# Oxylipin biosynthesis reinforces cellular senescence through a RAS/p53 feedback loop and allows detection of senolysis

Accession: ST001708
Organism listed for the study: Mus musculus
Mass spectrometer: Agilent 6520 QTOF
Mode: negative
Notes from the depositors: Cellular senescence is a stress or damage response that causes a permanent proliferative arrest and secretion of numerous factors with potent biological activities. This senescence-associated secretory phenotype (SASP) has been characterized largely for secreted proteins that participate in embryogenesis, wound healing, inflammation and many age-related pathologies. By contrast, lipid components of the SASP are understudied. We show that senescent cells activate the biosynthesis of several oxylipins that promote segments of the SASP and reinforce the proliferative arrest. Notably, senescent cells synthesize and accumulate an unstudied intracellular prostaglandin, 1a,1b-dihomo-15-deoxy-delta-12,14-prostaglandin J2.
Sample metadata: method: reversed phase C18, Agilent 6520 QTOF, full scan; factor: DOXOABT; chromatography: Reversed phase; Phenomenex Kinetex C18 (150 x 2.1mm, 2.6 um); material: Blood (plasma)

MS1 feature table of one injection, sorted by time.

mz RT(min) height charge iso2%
137.094 23.58 1.5e3 - -
473.303 23.59 3.2e3 - -
669.454 23.59 1.4e3 - -
411.319 23.59 1.3e3 - -
343.222 23.59 1.2e3 - -
141.053 23.61 3.3e3 - -
167.070 23.63 1.7e3 - -
116.076 23.63 1.4e3 - -
133.051 23.63 1.4e3 - -
479.388 23.63 1.3e3 - -
641.569 23.64 3.1e3 - -
187.061 23.64 1.9e3 - -
539.400 23.64 1.5e3 - -
555.364 23.64 1.4e3 - -
491.331 23.64 1.3e3 - -
285.269 23.66 2.3e3 - -
109.029 23.66 1.4e3 - -
169.086 23.68 3.3e3 - -
155.105 23.68 2.6e3 - -
171.098 23.68 2.2e3 - -
221.155 23.68 2.1e3 - -
83.014 23.68 1.9e3 - -
111.078 23.68 1.8e3 - -
153.053 23.68 1.7e3 - -
167.103 23.68 1.5e3 - -
151.075 23.68 1.4e3 - -
241.211 23.68 1.3e3 - -
257.171 23.69 3.3e3 - -
321.176 23.69 2.9e3 - -
341.231 23.69 1.5e3 - -
805.595 23.69 1.5e3 - -
427.309 23.69 1.2e3 - -
184.178 23.71 1.7e3 - -
179.107 23.71 1.6e3 - -
509.409 23.71 1.4e3 - -
127.073 23.73 3.1e3 - -
91.040 23.73 1.6e3 - -
489.327 23.73 1.6e3 - -
143.103 23.73 1.6e3 - -
378.310 23.74 2.8e3 - -
